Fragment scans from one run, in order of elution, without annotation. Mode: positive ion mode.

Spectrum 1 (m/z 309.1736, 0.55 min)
97.0268 : 45 / 104.1059 : 42 / 123.0423 : 48 / 128.0610 : 45 / 129.0257 : 185 / 145.0613 : 44 / 151.0367 : 55 / 169.0473 : 45 / 173.0533 : 128 / 181.0498 : 821 / 182.0529 : 129 / 186.0695 : 59 / 188.0448 : 59 / 203.0325 : 70 / 215.0392 : 53 / 220.0373 : 125 / 225.0754 : 705 / 226.0834 : 112 / 231.0653 : 454 / 231.1114 : 41 / 232.0685 : 90 / 235.0777 : 70 / 242.0562 : 86 / 260.0681 : 193 / 263.0680 : 54 / 265.1008 : 44 / 274.0458 : 106 / 275.0917 : 999 / 276.0938 : 192 / 277.0945 : 55 / 291.0648 : 43

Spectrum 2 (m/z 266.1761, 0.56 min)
107.0507 : 46 / 110.0725 : 60 / 112.1117 : 181 / 113.1155 : 43 / 117.0326 : 63 / 122.0711 : 154 / 123.0434 : 999 / 123.0827 : 85 / 124.0469 : 85 / 127.0320 : 43 / 129.1373 : 50 / 136.0635 : 110 / 137.0566 : 85 / 144.0507 : 88 / 145.0292 : 104 / 146.0292 : 41 / 148.0781 : 42 / 149.0608 : 55 / 151.0944 : 41 / 161.0617 : 42 / 165.0512 : 123 / 177.0564 : 83 / 190.0803 : 57 / 222.1116 : 329 / 223.1207 : 74 / 264.1031 : 49

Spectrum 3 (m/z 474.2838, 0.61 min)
84.0745 : 43 / 86.0995 : 52 / 123.0444 : 151 / 165.0542 : 145 / 194.0914 : 57 / 214.0818 : 43 / 221.1388 : 53 / 222.0782 : 57 / 222.1125 : 999 / 223.1174 : 202 / 236.1265 : 50 / 265.0854 : 54 / 293.1802 : 94 / 301.0741 : 42 / 314.1895 : 46 / 317.1196 : 56 / 329.0062 : 43 / 339.2179 : 50 / 472.2419 : 45

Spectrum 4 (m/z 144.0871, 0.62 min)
90.0410 : 144 / 91.0532 : 398 / 107.0616 : 125 / 113.0347 : 124 / 115.0518 : 999 / 116.0605 : 617 / 117.0615 : 692 / 118.0584 : 351 / 127.0515 : 357 / 128.0484 : 377 / 142.0657 : 323

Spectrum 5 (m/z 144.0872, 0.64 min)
89.0365 : 83 / 90.0289 : 51 / 90.0462 : 105 / 91.0532 : 165 / 103.0489 : 53 / 115.0538 : 999 / 116.0593 : 245 / 117.0357 : 53 / 117.0579 : 650 / 118.0682 : 67 / 126.0448 : 86 / 127.0545 : 113 / 128.0494 : 180 / 129.0564 : 95 / 142.0639 : 435

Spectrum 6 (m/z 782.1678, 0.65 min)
144.0803 : 999 / 145.0836 : 112 / 161.1068 : 86 / 622.0291 : 168

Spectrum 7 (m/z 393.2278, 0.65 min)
84.0781 : 136 / 98.0625 : 135 / 109.0893 : 131 / 116.0701 : 180 / 127.0414 : 191 / 144.0796 : 211 / 151.0333 : 125 / 153.0138 : 441 / 163.0829 : 136 / 164.0710 : 139 / 179.0349 : 234 / 179.0810 : 152 / 181.1104 : 177 / 191.0389 : 148 / 192.0923 : 125 / 209.0416 : 135 / 211.9817 : 136 / 213.0495 : 139 / 223.0574 : 999 / 228.9809 : 122 / 229.0247 : 124 / 229.0468 : 159 / 239.0618 : 138 / 247.0436 : 130 / 259.1252 : 152 / 303.0475 : 130 / 331.1471 : 122 / 334.1968 : 127 / 340.1623 : 167 / 347.1227 : 141 / 347.1617 : 147 / 374.2378 : 122 / 391.1350 : 167

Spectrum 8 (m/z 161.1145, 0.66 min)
91.0541 : 71 / 103.0514 : 52 / 115.0532 : 330 / 116.0581 : 48 / 117.0672 : 263 / 118.0647 : 58 / 127.0534 : 60 / 128.0509 : 49 / 142.0651 : 58 / 143.0723 : 663 / 144.0798 : 999 / 145.0839 : 211 / 155.0598 : 100

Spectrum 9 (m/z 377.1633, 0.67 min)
84.0840 : 41 / 95.0592 : 52 / 172.0873 : 298 / 200.0834 : 88 / 216.0776 : 287 / 218.0892 : 55 / 243.0893 : 999 / 244.0922 : 174 / 355.1965 : 65 / 359.1452 : 53

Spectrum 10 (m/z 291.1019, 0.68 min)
112.0439 : 42 / 119.0489 : 90 / 123.0427 : 613 / 123.1157 : 64 / 124.0473 : 65 / 131.0489 : 81 / 135.0923 : 50 / 137.0260 : 43 / 139.0381 : 999 / 140.0426 : 60 / 143.0512 : 42 / 144.0831 : 59 / 147.0441 : 473 / 148.0482 : 103 / 151.0417 : 62 / 161.0598 : 213 / 162.0643 : 48 / 163.0244 : 53 / 163.0385 : 56 / 165.0563 : 66 / 177.0548 : 129 / 179.0712 : 159 / 184.0966 : 43 / 189.0517 : 104 / 207.0645 : 181 / 227.9821 : 41 / 232.0930 : 41 / 289.1579 : 77

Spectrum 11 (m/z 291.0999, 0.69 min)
115.0540 : 41 / 119.0480 : 135 / 123.0429 : 627 / 124.0479 : 49 / 137.0205 : 57 / 139.0382 : 999 / 140.0424 : 95 / 143.0516 : 116 / 147.0450 : 407 / 153.0512 : 59 / 161.0600 : 191 / 165.0566 : 56 / 177.0511 : 45 / 179.0723 : 77 / 189.0581 : 118 / 204.0952 : 40 / 207.0650 : 190

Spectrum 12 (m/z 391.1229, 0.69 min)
127.0394 : 45 / 137.0546 : 58 / 139.0354 : 73 / 149.0240 : 163 / 151.0367 : 59 / 153.0169 : 186 / 153.0544 : 45 / 163.0369 : 71 / 165.0175 : 57 / 165.0572 : 83 / 175.0824 : 43 / 177.0594 : 46 / 205.0496 : 50 / 212.9872 : 50 / 223.0605 : 999 / 224.0599 : 52 / 247.0605 : 40 / 275.0545 : 110 / 347.1759 : 40

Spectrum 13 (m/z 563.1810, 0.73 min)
107.0487 : 512 / 119.0485 : 304 / 123.0429 : 230 / 139.0380 : 532 / 145.0641 : 107 / 147.0434 : 999 / 148.0489 : 87 / 151.0413 : 136 / 163.0403 : 81 / 165.0533 : 107 / 167.0339 : 279 / 171.0438 : 209 / 179.0350 : 140 / 185.0573 : 93 / 187.0764 : 119 / 189.0544 : 279 / 203.0342 : 82 / 213.0583 : 79 / 215.0735 : 76 / 227.0716 : 111 / 231.0661 : 472 / 233.0467 : 166 / 243.0643 : 239 / 245.0449 : 117 / 245.0812 : 228 / 255.0657 : 601 / 257.0444 : 157 / 267.0656 : 143 / 273.0768 : 468 / 275.0556 : 249 / 285.0771 : 223 / 287.0560 : 594 / 291.0883 : 97 / 299.0578 : 118 / 393.0984 : 137 / 409.0941 : 160

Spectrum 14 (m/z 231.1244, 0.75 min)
108.9102 : 42 / 118.0646 : 74 / 130.0647 : 220 / 132.0805 : 45 / 142.0637 : 52 / 143.0472 : 59 / 143.0728 : 804 / 144.0781 : 130 / 146.0597 : 149 / 154.0644 : 69 / 156.0775 : 130 / 157.0857 : 70 / 158.0967 : 999 / 159.0980 : 97 / 167.0718 : 130 / 168.0802 : 262 / 169.0850 : 76 / 188.0710 : 55 / 196.0738 : 50

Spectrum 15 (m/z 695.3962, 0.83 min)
139.0363 : 108 / 221.1252 : 103 / 222.1133 : 999 / 223.1116 : 195 / 293.1862 : 590 / 294.1912 : 180 / 395.1205 : 65 / 457.2295 : 98 / 531.3141 : 221 / 589.2411 : 66 / 622.0314 : 106 / 623.0446 : 86 / 624.0654 : 64 / 653.3965 : 77 / 693.3557 : 73

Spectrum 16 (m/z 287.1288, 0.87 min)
130.0645 : 72 / 145.0484 : 56 / 145.0693 : 102 / 146.0911 : 55 / 148.0909 : 40 / 156.0833 : 51 / 157.0656 : 58 / 158.0836 : 145 / 170.0697 : 87 / 171.0859 : 50 / 172.0873 : 999 / 173.1057 : 617 / 189.1002 : 156 / 190.0920 : 63 / 192.1346 : 43 / 198.0661 : 262 / 198.1046 : 220 / 199.1064 : 71 / 200.0816 : 166 / 216.0444 : 46 / 216.0770 : 425 / 216.1134 : 128 / 217.0776 : 66 / 218.0982 : 69 / 225.0809 : 43 / 225.9192 : 50 / 239.1169 : 73 / 243.0874 : 899 / 244.1004 : 266 / 258.1204 : 42 / 263.9055 : 91 / 269.1110 : 50 / 280.0940 : 48

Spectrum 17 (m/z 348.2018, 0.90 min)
84.0678 : 54 / 86.0941 : 57 / 96.0792 : 70 / 99.0711 : 60 / 106.0873 : 70 / 112.1137 : 60 / 123.0435 : 999 / 123.1160 : 90 / 124.0484 : 74 / 165.0586 : 106 / 202.1057 : 140 / 222.1128 : 586 / 223.1150 : 110 / 228.1274 : 66 / 256.1015 : 59 / 293.1456 : 55 / 295.8816 : 55

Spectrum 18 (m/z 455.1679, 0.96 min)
107.0484 : 190 / 181.0677 : 41 / 199.0750 : 999 / 200.0773 : 155 / 215.0687 : 43 / 239.0693 : 147 / 240.0745 : 45 / 251.0714 : 42 / 255.0639 : 67 / 332.0990 : 57 / 349.1102 : 104

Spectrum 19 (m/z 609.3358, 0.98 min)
123.0451 : 60 / 199.1523 : 45 / 243.9697 : 44 / 299.0532 : 56 / 303.0478 : 999 / 304.0535 : 110 / 316.1810 : 44 / 466.6930 : 42

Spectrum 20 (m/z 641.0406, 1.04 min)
207.0712 : 52 / 222.1172 : 69 / 339.2285 : 60 / 393.9664 : 62 / 455.9904 : 64 / 520.0068 : 116 / 536.1506 : 51 / 540.0145 : 52 / 562.0170 : 76 / 582.0236 : 102 / 601.9453 : 87 / 602.0200 : 999 / 603.0261 : 119 / 617.9728 : 56 / 622.0306 : 53 / 637.9668 : 81 / 639.1518 : 51 / 639.2405 : 50

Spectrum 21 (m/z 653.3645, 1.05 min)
189.0925 : 459 / 201.1248 : 465 / 602.0227 : 999 / 622.0385 : 591

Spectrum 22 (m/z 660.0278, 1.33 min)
337.0999 : 52 / 598.1700 : 51 / 602.0244 : 215 / 622.0137 : 66 / 639.9532 : 53 / 641.0037 : 71 / 657.2973 : 72 / 657.3649 : 999 / 658.3732 : 401

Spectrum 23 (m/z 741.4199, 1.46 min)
434.1181 : 999 / 454.0775 : 884 / 717.9550 : 919

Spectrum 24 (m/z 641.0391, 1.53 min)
225.0907 : 55 / 248.9189 : 56 / 291.9409 : 58 / 373.9786 : 63 / 393.9725 : 58 / 415.9818 : 55 / 518.0097 : 73 / 540.0059 : 76 / 602.0239 : 999 / 603.0362 : 177 / 604.0436 : 73 / 622.0251 : 101

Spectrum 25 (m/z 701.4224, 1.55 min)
161.0596 : 152 / 522.1335 : 148 / 622.0292 : 307 / 644.0123 : 999

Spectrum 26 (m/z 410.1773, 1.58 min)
99.0476 : 127 / 122.0601 : 112 / 254.0819 : 368 / 259.0816 : 135 / 272.0988 : 365 / 273.0970 : 408 / 274.1201 : 155 / 285.0986 : 823 / 286.1020 : 286 / 339.2188 : 332 / 340.2260 : 314 / 348.1129 : 112 / 370.2803 : 112 / 374.1390 : 424 / 375.1473 : 187 / 392.1526 : 999 / 393.1493 : 569 / 394.1681 : 148

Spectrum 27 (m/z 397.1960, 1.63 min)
113.9641 : 91 / 118.0663 : 146 / 119.0717 : 54 / 120.0758 : 61 / 131.0703 : 54 / 133.9692 : 99 / 144.0803 : 85 / 146.0973 : 41 / 162.0912 : 86 / 164.0713 : 82 / 166.0925 : 44 / 169.0633 : 40 / 180.1030 : 104 / 182.0520 : 60 / 188.0708 : 43 / 190.0864 : 999 / 191.0909 : 131 / 192.0956 : 41 / 235.1071 : 69 / 247.9317 : 80 / 248.0984 : 74 / 266.1031 : 92 / 296.9340 : 47 / 337.2000 : 96 / 339.2225 : 47 / 351.1692 : 823 / 352.1714 : 257 / 352.9423 : 52 / 353.1798 : 41 / 373.9688 : 51 / 393.9725 : 40 / 394.9580 : 44

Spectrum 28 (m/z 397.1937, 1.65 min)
91.0553 : 50 / 117.0684 : 61 / 118.0643 : 213 / 131.0720 : 73 / 133.9689 : 57 / 146.0933 : 47 / 164.0715 : 178 / 190.0859 : 999 / 191.0899 : 122 / 351.1701 : 973 / 352.1765 : 130

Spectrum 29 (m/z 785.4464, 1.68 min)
88.0476 : 144 / 129.1015 : 194 / 147.0401 : 189 / 161.1022 : 151 / 217.0849 : 173 / 245.0449 : 139 / 331.0435 : 189 / 331.0824 : 999 / 332.0821 : 176

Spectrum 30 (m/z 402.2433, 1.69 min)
114.0644 : 191 / 115.9586 : 915 / 116.9594 : 189 / 117.9609 : 176 / 133.9706 : 999 / 148.9631 : 234 / 163.0386 : 218 / 181.0413 : 214 / 189.0388 : 272 / 212.9102 : 205 / 233.0726 : 230 / 247.9313 : 403 / 251.0824 : 297 / 252.9358 : 162 / 261.0998 : 169 / 265.9439 : 211 / 289.9510 : 265 / 321.1216 : 193 / 329.9503 : 167 / 331.9518 : 322 / 333.9431 : 243 / 334.9351 : 185 / 339.2240 : 284 / 347.1665 : 191 / 348.0827 : 175 / 351.9596 : 250 / 355.9586 : 160 / 373.9652 : 346 / 375.2016 : 338 / 375.9589 : 194 / 391.9846 : 160 / 393.2161 : 198 / 393.9758 : 272 / 397.9628 : 182

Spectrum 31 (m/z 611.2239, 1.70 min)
153.0185 : 86 / 171.0345 : 64 / 177.0549 : 122 / 179.0322 : 93 / 195.0290 : 138 / 303.0869 : 999 / 304.0894 : 147 / 327.0913 : 42

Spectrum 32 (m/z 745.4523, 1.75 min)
152.0742 : 588 / 219.0726 : 624 / 328.0692 : 865 / 423.1561 : 574 / 603.0396 : 574 / 622.0275 : 553 / 664.0477 : 999 / 667.1286 : 702 / 688.4703 : 553 / 742.4189 : 694

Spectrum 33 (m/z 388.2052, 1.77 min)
105.0694 : 76 / 112.0860 : 71 / 133.0634 : 553 / 134.0658 : 51 / 137.0660 : 55 / 163.0765 : 60 / 167.0689 : 42 / 173.0595 : 58 / 179.0719 : 97 / 190.0873 : 58 / 191.0706 : 999 / 192.0738 : 108 / 233.0916 : 84 / 243.0859 : 44 / 329.1457 : 52 / 353.1507 : 116 / 354.1479 : 42 / 370.1815 : 62 / 371.1578 : 48 / 372.1640 : 43

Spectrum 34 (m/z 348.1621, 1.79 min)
104.9633 : 43 / 107.0497 : 280 / 108.0510 : 56 / 136.0621 : 999 / 197.1014 : 44 / 229.1686 : 73 / 242.1027 : 235 / 243.0975 : 87 / 247.9345 : 66 / 259.1163 : 49 / 289.1096 : 44

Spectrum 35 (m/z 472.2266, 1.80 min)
110.0703 : 56 / 166.0954 : 51 / 178.0969 : 520 / 184.1015 : 65 / 196.1086 : 999 / 197.1075 : 125 / 209.0945 : 51 / 229.1263 : 53 / 239.0731 : 49 / 271.0833 : 41 / 321.1627 : 48 / 335.0669 : 41 / 454.1898 : 112

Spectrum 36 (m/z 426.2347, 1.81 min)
136.1001 : 743 / 246.1300 : 698 / 258.1362 : 857 / 260.1292 : 760 / 281.0757 : 849 / 393.2149 : 999 / 419.1968 : 884 / 424.2156 : 760

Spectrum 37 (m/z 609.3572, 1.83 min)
135.0876 : 93 / 163.0391 : 43 / 164.9828 : 44 / 207.1492 : 113 / 222.1127 : 999 / 223.1145 : 71 / 293.1873 : 132 / 301.0702 : 74 / 343.2062 : 44 / 371.1356 : 40 / 371.1973 : 149 / 373.1993 : 58 / 592.3230 : 40

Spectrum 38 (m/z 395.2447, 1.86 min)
112.0784 : 48 / 120.0796 : 50 / 156.9979 : 48 / 162.0899 : 52 / 196.1113 : 43 / 210.0750 : 44 / 212.1066 : 48 / 213.1052 : 46 / 254.1192 : 67 / 255.0291 : 51 / 267.0739 : 43 / 272.1299 : 999 / 273.1292 : 129 / 327.1592 : 43 / 337.2048 : 61 / 354.1930 : 61

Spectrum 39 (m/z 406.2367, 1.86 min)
107.0622 : 205 / 110.0609 : 266 / 131.9731 : 198 / 147.0467 : 215 / 191.0644 : 200 / 198.1327 : 256 / 249.0923 : 231 / 266.1426 : 213 / 278.0875 : 200 / 319.1930 : 256 / 337.2023 : 292 / 339.2262 : 999 / 340.2177 : 297

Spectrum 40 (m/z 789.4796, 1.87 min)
107.0518 : 610 / 207.0641 : 793 / 215.1495 : 646 / 331.0793 : 999 / 622.0335 : 617 / 694.6671 : 617 / 711.8475 : 595 / 787.4365 : 580

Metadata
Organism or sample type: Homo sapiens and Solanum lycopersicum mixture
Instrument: maXis
Serum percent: 0
Material: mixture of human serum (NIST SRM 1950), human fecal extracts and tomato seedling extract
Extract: 70/30 methanol/water, SPE Oasis HLB
Project: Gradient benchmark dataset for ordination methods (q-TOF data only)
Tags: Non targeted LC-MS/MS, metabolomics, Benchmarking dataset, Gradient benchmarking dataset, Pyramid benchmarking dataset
